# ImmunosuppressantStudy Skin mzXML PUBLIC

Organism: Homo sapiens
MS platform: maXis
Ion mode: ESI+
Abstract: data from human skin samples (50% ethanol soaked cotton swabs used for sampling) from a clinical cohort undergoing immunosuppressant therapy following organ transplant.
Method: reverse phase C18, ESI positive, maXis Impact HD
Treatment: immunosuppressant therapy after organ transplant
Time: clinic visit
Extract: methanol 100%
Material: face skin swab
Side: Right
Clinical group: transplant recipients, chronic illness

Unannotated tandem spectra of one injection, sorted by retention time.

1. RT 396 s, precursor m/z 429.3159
> 50 %: 309.2764 429.3157. 15–50 %: 310.2813. 4–15 %: 107.0843 133.1177 157.0990 159.1170 167.1483 311.2871. ≤ 4 %: 411.3590.

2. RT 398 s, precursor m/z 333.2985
> 50 %: 91.0545 240.2678. 15–50 %: 92.0595. 4–15 %: 91.0835 203.1678 241.2712 265.1385 331.2103.

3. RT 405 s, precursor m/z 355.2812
> 50 %: 355.2808. 4–15 %: 93.0705 95.0890 107.0850 111.1202 125.0950 138.1013 241.1996 271.1712 287.8903.

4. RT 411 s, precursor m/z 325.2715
> 50 %: 186.2214. 15–50 %: 184.2048 187.2289. 4–15 %: 93.0725 95.0890 105.0750 121.1042 137.0922 183.1392 227.0565.

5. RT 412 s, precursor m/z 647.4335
> 50 %: 647.4340. 4–15 %: 123.1184 145.0988 184.0747 213.1253 255.2314 348.2685 359.2132 439.3657 645.3889.

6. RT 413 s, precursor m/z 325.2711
> 50 %: 186.2220. 15–50 %: 187.2280. 4–15 %: 79.0546 121.0983 141.0610 145.0650 167.1175 184.2046 253.1494 282.1585.

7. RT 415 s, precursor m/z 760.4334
> 50 %: 89.0592 133.0861 177.1133. 15–50 %: 115.0755 119.0528 147.0471 163.0785 189.0940 207.1054 299.0596.

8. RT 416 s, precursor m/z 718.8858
> 50 %: 133.0859 147.0477 207.1045. 15–50 %: 89.0604 119.0523 163.0782 177.1126 189.0947 251.1310 299.0612.

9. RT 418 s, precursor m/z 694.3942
> 50 %: 119.0529 133.0855 147.0447. 15–50 %: 89.0597 145.0684 163.0793 207.1036 227.1265 251.1288 299.0602.

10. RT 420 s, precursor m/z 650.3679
> 50 %: 119.0526 133.0859 147.0481 177.1116 207.1046 299.0615. 15–50 %: 145.0674 163.0791 167.0568 648.4148.

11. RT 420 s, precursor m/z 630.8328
> 50 %: 119.0536 133.0855 147.0471 163.0788 167.0546 207.1040 299.0616. 15–50 %: 89.0609 177.1112 251.1318.

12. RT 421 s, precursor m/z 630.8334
> 50 %: 119.0523 133.0856 145.0686 147.0476 163.0781 207.1053 299.0608. 15–50 %: 89.0617 167.0565 221.1349.

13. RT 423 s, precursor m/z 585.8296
> 50 %: 147.0453 277.2114 333.1446. 15–50 %: 77.0074 89.0586 119.0531 133.0865 195.0506 278.2187 301.0592.

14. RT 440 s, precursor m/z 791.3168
> 50 %: 791.3182. 4–15 %: 133.0871 165.1259 177.1110 217.1288 221.0207 317.2043 319.1910 326.6689 789.4876.

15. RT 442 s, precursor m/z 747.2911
> 50 %: 747.2921. 15–50 %: 745.4979. 4–15 %: 111.0805 179.1059 227.1304 249.1135 257.2250 313.2123 449.2881 745.4327.

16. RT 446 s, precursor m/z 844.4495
> 50 %: 133.0865 177.1128. 15–50 %: 89.0608 119.0525 189.0943 191.0735 207.1038 251.1319 295.1608 355.0665.

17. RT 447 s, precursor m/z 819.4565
> 50 %: 133.0860. 15–50 %: 89.0615 147.0466 159.1006 163.0778 177.1121 189.0933 207.1038 251.1324 355.0688.

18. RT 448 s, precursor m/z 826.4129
> 50 %: 824.4158 824.9103. 15–50 %: 826.4120. 4–15 %: 119.0505 133.0860 283.1228 823.4824 823.5246 824.5330 824.5830.

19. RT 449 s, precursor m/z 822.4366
> 50 %: 89.0609 119.0535 133.0854 207.1042. 15–50 %: 147.0485 163.0793 177.1145 184.0747 251.1325 819.5318.

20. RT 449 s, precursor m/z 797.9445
> 50 %: 133.0863. 15–50 %: 89.0613 119.0526 145.0697 147.0471 163.0785 177.1116 189.0950 207.1044 251.1307.

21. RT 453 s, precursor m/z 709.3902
> 50 %: 89.0606 119.0523 133.0854 147.0470 207.1049 707.4644. 15–50 %: 163.0774 177.1118 251.1297 355.0694.

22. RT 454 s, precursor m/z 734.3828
> 50 %: 133.0865 177.1118 207.1052 211.0933 547.3517 731.4621 732.4718. 15–50 %: 135.0802 233.1170 443.2626.

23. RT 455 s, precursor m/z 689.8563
> 50 %: 89.0607 119.0520 133.0851 177.1126 207.1039 355.0688. 15–50 %: 147.0464 163.0774 167.0559 251.1316.

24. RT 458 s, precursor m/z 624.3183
> 50 %: 622.0287. 15–50 %: 119.0526 540.0049. 4–15 %: 89.0608 133.0853 147.0468 163.0793 207.1015 477.9890 558.0168.

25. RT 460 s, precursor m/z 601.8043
> 50 %: 89.0588 119.0531 133.0869 147.0473 163.0789 227.1258 251.1301 355.0774. 15–50 %: 207.1017 225.0445.

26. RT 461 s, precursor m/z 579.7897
> 50 %: 267.1222 545.3425 577.4054. 15–50 %: 121.1005 163.0786 167.0530 171.1397 233.0783 251.1290 524.3576.

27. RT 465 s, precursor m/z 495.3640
> 50 %: 495.3636. 4–15 %: 143.1049 147.1206 161.0716 165.1745 183.0929 195.1011 239.1269 313.2751 381.2798.

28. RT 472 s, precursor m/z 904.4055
> 50 %: 119.0540 133.0849 147.0488 163.0780 425.2556. 15–50 %: 89.0601 177.1118 195.0476 207.1040 251.1307.

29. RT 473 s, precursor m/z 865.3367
> 50 %: 865.3359. 4–15 %: 147.0510 163.0774 177.1119 207.1060 333.1436 547.3636 861.5701 863.5574. ≤ 4 %: 435.3130.

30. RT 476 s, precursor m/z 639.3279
> 50 %: 637.4291. 15–50 %: 133.0902 177.1107 313.2707 381.1865 636.4450. 4–15 %: 107.0873 231.1229 283.1765 311.2910.

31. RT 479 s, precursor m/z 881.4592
> 50 %: 89.0609 133.0862 147.0475 177.1113 207.1014. 15–50 %: 119.0524 145.0682 163.0776 251.1315 881.4524.

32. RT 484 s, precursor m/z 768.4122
> 50 %: 89.0604 119.0521 133.0859 147.0471 177.1127 207.1045. 15–50 %: 159.1010 163.0788 251.1292 359.0309.

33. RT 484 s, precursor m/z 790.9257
> 50 %: 89.0603 119.0526 133.0860 147.0461 207.1049 251.1308. 15–50 %: 163.0773 167.0568 177.1107 359.0287.

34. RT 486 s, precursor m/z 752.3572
> 50 %: 752.3559. 15–50 %: 133.0859. 4–15 %: 89.0598 119.0509 147.0473 167.0547 177.1123 207.1037 749.4833 750.4950.

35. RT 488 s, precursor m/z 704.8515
> 50 %: 119.0529 133.0861 147.0476 163.0793 207.1036. 15–50 %: 89.0599 167.0547 177.1116 189.0937 251.1305.

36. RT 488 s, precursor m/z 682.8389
> 50 %: 89.0597 119.0525 133.0862 147.0463 163.0788 167.0537 177.1116 207.1051 251.1300. 15–50 %: 359.0270.

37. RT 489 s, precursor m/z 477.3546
> 50 %: 477.3546. 4–15 %: 83.0851 116.0675 135.1117 149.1372 215.1916 221.1164 311.2906 347.1619 475.3399.

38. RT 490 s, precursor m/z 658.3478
> 50 %: 89.0600 119.0527 133.0853 163.0779 207.1033 227.1280 313.2732 387.2382 455.3730 483.3669.

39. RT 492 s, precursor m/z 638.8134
> 50 %: 89.0615 119.0523 133.0865 147.0487 167.0542 207.1068 467.3707 636.4549. 15–50 %: 109.1005 635.4500.

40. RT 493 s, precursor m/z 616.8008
> 50 %: 89.0592 147.0455 261.1444 333.1691. 15–50 %: 115.0785 119.0532 149.0488 168.0589 207.0998 347.2191.

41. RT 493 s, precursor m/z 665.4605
> 50 %: 663.4802 665.4621. 15–50 %: 184.0744 227.1293 409.2152 495.2658 505.3381 663.2969 663.8052. 4–15 %: 477.3567.

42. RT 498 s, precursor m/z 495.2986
> 50 %: 495.2959. 15–50 %: 370.1235. 4–15 %: 83.0415 175.1486 270.3257 296.2932 327.0776 369.1255 411.1720 493.3429.

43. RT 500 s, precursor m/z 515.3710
> 50 %: 261.1468. 15–50 %: 233.1136. 4–15 %: 109.0634 119.0884 121.1006 145.1011 151.0730 163.1149 203.1294 262.1487.

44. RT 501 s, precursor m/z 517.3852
> 50 %: 261.1460. 15–50 %: 233.1140 262.1499 517.3851. 4–15 %: 105.0690 153.0909 163.0952 234.1181 515.3645. ≤ 4 %: 151.0819.

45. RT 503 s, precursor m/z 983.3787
> 50 %: 133.0862 207.1031 983.3746. 15–50 %: 89.0611 119.0527 147.0480 163.0780 177.1103 189.0956 299.0618.

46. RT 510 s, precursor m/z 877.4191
> 50 %: 877.4173. 15–50 %: 133.0861 451.3529. 4–15 %: 89.0607 147.0470 163.0783 177.1121 207.1041 251.1300 469.3652.

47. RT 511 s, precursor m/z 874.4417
> 50 %: 133.0859 177.1134. 15–50 %: 89.0605 119.0522 147.0469 159.1012 163.0785 167.0558 187.1120 207.1047.

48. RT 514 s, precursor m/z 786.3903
> 50 %: 89.0606 119.0527 133.0862 147.0473 163.0784 207.1047 251.1304. 15–50 %: 167.0554 177.1119 299.0626.

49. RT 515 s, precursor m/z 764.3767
> 50 %: 119.0525 133.0861 163.0786 207.1040. 15–50 %: 89.0602 147.0477 177.1118 189.0939 251.1297 299.0618.

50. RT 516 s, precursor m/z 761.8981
> 50 %: 119.0524 133.0862 207.1041. 15–50 %: 89.0601 147.0471 163.0783 167.0539 177.1112 251.1304 299.0601.

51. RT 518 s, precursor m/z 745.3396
> 50 %: 745.3388. 15–50 %: 147.0482 167.0546 743.5316. 4–15 %: 115.0745 133.0861 207.1049 239.0918 742.5194 743.4977.

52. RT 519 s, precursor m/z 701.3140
> 50 %: 701.3138. 4–15 %: 119.0523 133.0859 147.0458 149.0452 167.0565 239.0941 699.4777. ≤ 4 %: 89.0603 207.1050.

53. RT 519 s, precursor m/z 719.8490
> 50 %: 716.7942 717.3060 717.4911. 15–50 %: 89.0579 119.0518 133.0853 207.1071 239.0930 434.2264 717.7932.

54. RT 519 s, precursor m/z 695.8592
> 50 %: 119.0527 133.0858 147.0477 163.0784. 15–50 %: 89.0604 167.0540 177.1099 207.1042 225.0417 251.1289.

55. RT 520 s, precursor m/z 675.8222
> 50 %: 673.4660. 15–50 %: 119.0540 133.0842 147.0484 163.0787 167.0540 239.0944 347.2227 417.2234 419.2412.

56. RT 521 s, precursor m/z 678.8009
> 50 %: 678.8002. 15–50 %: 675.4801. 4–15 %: 89.0598 119.0517 133.0853 207.1056 251.1295 347.2183 519.3616 676.4861.

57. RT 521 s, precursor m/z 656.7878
> 50 %: 656.7858. 15–50 %: 401.2329. 4–15 %: 89.0608 119.0527 133.0853 167.0548 239.0945 399.2182 402.2346. ≤ 4 %: 207.1052.

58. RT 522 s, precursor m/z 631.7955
> 50 %: 119.0514 147.0454 207.1024 377.2260 629.4703. 15–50 %: 89.0604 133.0850 208.1080 281.2148 347.2160.

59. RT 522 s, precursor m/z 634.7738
> 50 %: 634.7734. 15–50 %: 211.0924. 4–15 %: 89.0596 119.0497 119.0840 133.0867 331.2167 395.3648 631.4418 632.4440.

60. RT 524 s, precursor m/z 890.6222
> 50 %: 890.6234. 15–50 %: 227.2000. 4–15 %: 228.2021 229.2055. ≤ 4 %: 473.3593 887.6130 887.6622 888.6106 888.6378 888.6514.

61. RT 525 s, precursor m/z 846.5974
> 50 %: 846.5987. 4–15 %: 227.2000 228.2029. ≤ 4 %: 229.2053 842.6436 843.6447 844.5822 845.0825.

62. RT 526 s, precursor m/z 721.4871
> 50 %: 721.4855. 15–50 %: 465.2439 533.3812 719.5068. 4–15 %: 227.2010 239.1260 505.3499 718.4897. ≤ 4 %: 189.1109 211.0940.

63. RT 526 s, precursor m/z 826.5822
> 50 %: 227.2022. 15–50 %: 227.1256 228.2026 823.5427. 4–15 %: 117.0889 228.1737 545.3021 681.5053 782.5923 823.5932.

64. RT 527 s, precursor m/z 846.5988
> 50 %: 846.5984. 4–15 %: 227.2003 228.2039 229.2075 843.6005 844.5900. ≤ 4 %: 227.1221 535.4070 843.5509 845.0894.

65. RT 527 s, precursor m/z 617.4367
> 50 %: 617.4389. 15–50 %: 333.1672 363.2144. 4–15 %: 331.1535 333.2020 334.1660 345.1991 364.2199 615.4231 615.4584.

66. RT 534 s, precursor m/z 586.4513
> 50 %: 411.3610. 15–50 %: 412.3648. 4–15 %: 95.0844 107.0508 157.0990 303.1540 319.1845 329.2103 413.3674. ≤ 4 %: 81.0698.

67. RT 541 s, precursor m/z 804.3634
> 50 %: 804.3619. 4–15 %: 89.0604 119.0529 133.0858 147.0473 163.0788 167.0552 207.1035 239.0956. ≤ 4 %: 177.1122.

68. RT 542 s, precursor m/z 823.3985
> 50 %: 89.0597 119.0517 133.0859 147.0475 177.1123 207.1047. 15–50 %: 163.0788 167.0553 239.0962 820.8499.

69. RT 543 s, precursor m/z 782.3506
> 50 %: 782.3474. 4–15 %: 89.0611 119.0521 133.0856 163.0788 177.1096 207.1042 239.0946 643.4285 779.5309.

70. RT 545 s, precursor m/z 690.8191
> 50 %: 89.0600 119.0530 133.0861 147.0473 163.0783 167.0552 207.1042 239.0945. 15–50 %: 145.0667 299.0600.

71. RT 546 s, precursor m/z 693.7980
> 50 %: 693.7970. 4–15 %: 119.0522 147.0469 167.0571. ≤ 4 %: 133.0856 163.0785 207.1026 239.0955 299.0642 691.5096.

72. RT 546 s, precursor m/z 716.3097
> 50 %: 716.3099. 4–15 %: 89.0598 119.0518 239.0931 415.2860 417.2273 713.4951 713.5181 713.5353 714.5013.

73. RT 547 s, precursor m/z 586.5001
> 50 %: 305.1722 586.5022. 15–50 %: 193.1226 277.1454 303.1595 313.2745 315.1599 347.2037 413.3693. 4–15 %: 584.4501.

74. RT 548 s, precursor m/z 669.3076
> 50 %: 89.0601 119.0521 133.0872 147.0474 163.0780 167.0539 207.1053 385.2333 401.2270 667.4839.

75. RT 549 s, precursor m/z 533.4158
> 50 %: 533.4149. 4–15 %: 270.2441 282.2776 531.4452. ≤ 4 %: 97.0604 99.0452 105.0668 119.1056 137.0967 249.1481.

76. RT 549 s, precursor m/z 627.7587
> 50 %: 627.7535. 15–50 %: 89.0626 211.0930 345.1998 624.4633 625.4711. 4–15 %: 123.0794 315.1551 343.1852 563.3752.

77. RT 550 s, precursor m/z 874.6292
> 50 %: 874.6312. 15–50 %: 133.0893 871.5872 871.6352 872.5970. 4–15 %: 197.0798 245.1487 407.1649 645.4355 873.0767.

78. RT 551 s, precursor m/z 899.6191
> 50 %: 87.0453 203.1249 897.6261 899.6189. 15–50 %: 117.0907 233.1745 317.1721 341.1929 881.5757 896.6198.

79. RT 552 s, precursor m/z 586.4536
> 50 %: 301.1755. 15–50 %: 277.1367 302.1816 303.1529 303.1852 305.1741 329.2084 347.2167. 4–15 %: 306.1796 331.1910.

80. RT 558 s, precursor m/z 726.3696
> 50 %: 133.0861 177.1115. 15–50 %: 89.0612 167.0559 178.1143 221.1378 261.1428 283.1764 417.2232 723.5160.

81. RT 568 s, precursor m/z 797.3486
> 50 %: 797.3481. 4–15 %: 119.0531 133.0867 147.0470 207.1051. ≤ 4 %: 89.0609 163.0789 167.0557 177.1138 239.0956.

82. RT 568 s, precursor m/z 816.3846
> 50 %: 89.0611 119.0527 133.0859 147.0481 163.0786 167.0549 177.1119 207.1057. 15–50 %: 251.1311 814.5809.

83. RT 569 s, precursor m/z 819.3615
> 50 %: 819.3584. 4–15 %: 89.0603 119.0543 133.0867 147.0484 207.1067 239.0934 251.1302 815.5934 817.6130.

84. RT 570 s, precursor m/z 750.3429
> 50 %: 119.0529 133.0860 147.0480 163.0786 207.1040 239.0953. 15–50 %: 89.0605 167.0547 177.1132 251.1316.

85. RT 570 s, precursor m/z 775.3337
> 50 %: 775.3347. 4–15 %: 119.0532 133.0860 147.0460 167.0559 239.0961 773.5582. ≤ 4 %: 89.0607 163.0784 207.1050.

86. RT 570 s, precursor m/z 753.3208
> 50 %: 753.3203. 4–15 %: 119.0534 133.0870. ≤ 4 %: 89.0598 147.0464 163.0788 167.0570 207.1069 239.0956 751.5490.

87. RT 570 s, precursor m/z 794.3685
> 50 %: 119.0547 133.0868 792.5964. 15–50 %: 89.0617 163.0799 189.0960 355.0657 485.2948 791.5204 791.5707.

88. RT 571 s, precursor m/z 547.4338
> 50 %: 263.1619. 15–50 %: 264.1655 547.4345.

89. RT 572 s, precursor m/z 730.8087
> 50 %: 730.8079. 4–15 %: 89.0602 119.0528 133.0864 147.0467 163.0789 207.1032 239.0945. ≤ 4 %: 167.0567 417.2231.

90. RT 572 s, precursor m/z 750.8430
> 50 %: 119.0504 133.0876 163.0819 747.5463 748.5515. 15–50 %: 89.0585 167.0548 207.0974 249.1546 469.2903.

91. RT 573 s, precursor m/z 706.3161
> 50 %: 119.0524 133.0855 147.0480 163.0791 167.0556 207.1033 703.5135. 15–50 %: 89.0626 239.0944 704.5177.

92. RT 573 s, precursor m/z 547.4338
> 50 %: 263.1625. 15–50 %: 547.4333. 4–15 %: 217.1218 264.1646. ≤ 4 %: 265.1707 298.3490.

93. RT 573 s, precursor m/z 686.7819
> 50 %: 686.7805. 4–15 %: 89.0608 119.0526 147.0470 163.0801 167.0565 377.2267 378.2317 403.2433 431.2793.

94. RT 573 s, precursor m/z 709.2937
> 50 %: 709.2956. 15–50 %: 707.5311. 4–15 %: 89.0593 119.0547 147.0487 361.2372 427.2502 573.4535 693.5170 706.5435.

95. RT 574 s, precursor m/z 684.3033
> 50 %: 119.0524 147.0493 163.0785 239.0934 403.2442 682.5168. 15–50 %: 208.1085 401.2334 431.2776 501.3874.

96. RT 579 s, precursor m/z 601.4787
> 50 %: 261.1457. 15–50 %: 262.1508 347.2210 601.4762. 4–15 %: 119.0863 289.1830 319.1847 343.2265 345.2073 599.4547.

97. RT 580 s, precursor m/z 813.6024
> 50 %: 813.5978. 15–50 %: 173.1526 227.1997 345.2085 499.2673 501.2795 501.3171 529.3199 811.5825. 4–15 %: 291.1922.

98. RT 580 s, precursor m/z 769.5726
> 50 %: 769.5801. 4–15 %: 227.1990 283.2621 485.2896. ≤ 4 %: 228.2050 256.2346 284.2664 486.2909 513.3112 767.5500.

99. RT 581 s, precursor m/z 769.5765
> 50 %: 769.5784. 4–15 %: 283.2632 284.2688 485.2871. ≤ 4 %: 227.1987 228.2037 486.2944 515.3347 767.5339 767.5926.

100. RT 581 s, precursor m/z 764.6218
> 50 %: 227.1999 283.2618. 15–50 %: 255.2297 284.2670. 4–15 %: 199.1625 228.2033 256.2357 445.2898 761.5963 762.5761.
